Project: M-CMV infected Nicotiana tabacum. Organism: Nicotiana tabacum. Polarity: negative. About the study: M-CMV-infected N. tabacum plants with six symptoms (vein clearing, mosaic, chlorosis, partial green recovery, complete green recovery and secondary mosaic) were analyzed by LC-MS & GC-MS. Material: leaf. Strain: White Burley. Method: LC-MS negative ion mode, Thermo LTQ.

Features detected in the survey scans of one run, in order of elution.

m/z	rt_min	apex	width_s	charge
172.4	5.81	4.4e3	5	-
605.0	5.81	2.9e3	7	-
424.5	5.81	2.8e3	2	-
701.8	5.81	2.4e3	7	-
706.8	5.81	2.1e3	8	-
209.1	5.81	2.1e3	3	-
539.6	5.81	1.4e3	6	-
694.7	5.82	4.4e3	7	-
681.8	5.82	3.9e3	7	-
280.6	5.82	3.6e3	2	-
679.7	5.82	3.5e3	2	-
892.1	5.82	3.3e3	5	-
783.6	5.82	2.8e3	8	-
827.4	5.82	2.8e3	9	-
826.8	5.82	2.4e3	2	-
313.1	5.82	2.3e3	3	-
701.0	5.82	2.2e3	3	-
928.5	5.82	2.1e3	4	-
197.2	5.82	2.0e3	19	-
627.8	5.82	1.8e3	5	-
743.0	5.82	1.8e3	4	-
787.9	5.82	1.6e3	6	-
207.2	5.82	1.5e3	5	-
812.0	5.82	1.3e3	2	-
420.6	5.82	4.8e3	5	-
616.7	5.82	4.6e3	4	-
301.1	5.82	4.5e3	4	-
242.4	5.82	4.2e3	28	-
407.5	5.82	4.0e3	5	-
854.3	5.82	3.4e3	9	-
144.2	5.82	3.3e3	6	-
682.3	5.82	3.2e3	2	-
615.3	5.82	2.5e3	3	-
371.4	5.82	2.4e3	2	-
865.2	5.82	2.1e3	9	-
927.2	5.82	1.9e3	8	-
394.3	5.82	1.9e3	6	-
756.0	5.82	1.5e3	3	-
687.1	5.83	5.7e3	5	1
373.7	5.83	5.1e3	2	-
731.7	5.83	5.0e3	5	1
801.4	5.83	4.9e3	3	1
330.2	5.83	3.1e3	5	-
904.1	5.83	2.9e3	8	1
602.4	5.83	2.9e3	4	-
409.4	5.83	2.7e3	4	-
814.4	5.83	2.5e3	9	-
462.7	5.83	2.3e3	2	-
657.5	5.83	1.8e3	2	-
200.3	5.83	1.7e3	6	-
943.9	5.83	1.5e3	4	-
589.7	5.83	1.5e3	2	-
575.3	5.83	1.4e3	5	-
433.5	5.84	4.1e3	9	-
927.8	5.84	3.3e3	3	-
652.7	5.84	3.2e3	3	-
354.4	5.84	2.6e3	6	-
902.6	5.84	2.2e3	3	-
250.4	5.84	1.8e3	2	-
326.5	5.84	1.8e3	8	-
126.1	5.84	1.7e3	9	-
853.6	5.84	1.6e3	4	-
300.5	5.84	1.4e3	4	-
251.3	5.84	1.0e3	3	-
537.5	5.84	5.6e3	8	-
506.4	5.84	5.5e3	3	-
385.2	5.84	4.2e3	6	-
826.3	5.84	4.0e3	15	-
465.1	5.84	4.0e3	5	-
395.4	5.84	3.2e3	6	-
733.6	5.84	3.1e3	5	1
803.0	5.84	2.8e3	5	-
604.2	5.84	2.3e3	6	-
697.8	5.84	1.9e3	3	-
796.8	5.84	1.7e3	6	-
550.6	5.84	1.2e3	5	-
270.3	5.84	1.2e3	5	-
429.0	5.85	5.4e3	3	-
477.6	5.85	4.7e3	6	-
507.3	5.85	4.7e3	5	-
595.6	5.85	4.3e3	5	-
715.5	5.85	4.2e3	6	-
384.8	5.85	4.0e3	5	-
590.6	5.85	3.7e3	3	-
505.3	5.85	3.3e3	4	-
393.2	5.85	3.0e3	7	-
931.8	5.85	2.8e3	8	-
778.7	5.85	2.7e3	4	-
684.9	5.85	2.5e3	5	-
354.0	5.85	2.0e3	4	-
765.8	5.85	1.8e3	3	-
933.7	5.85	1.7e3	6	-
713.5	5.85	1.1e3	4	-
167.1	5.86	4.6e3	46	-
702.9	5.86	4.4e3	4	1
653.6	5.86	4.2e3	4	-
596.8	5.86	4.2e3	6	-
716.4	5.86	4.1e3	4	-
375.3	5.86	4.1e3	9	-
714.8	5.86	3.6e3	3	-
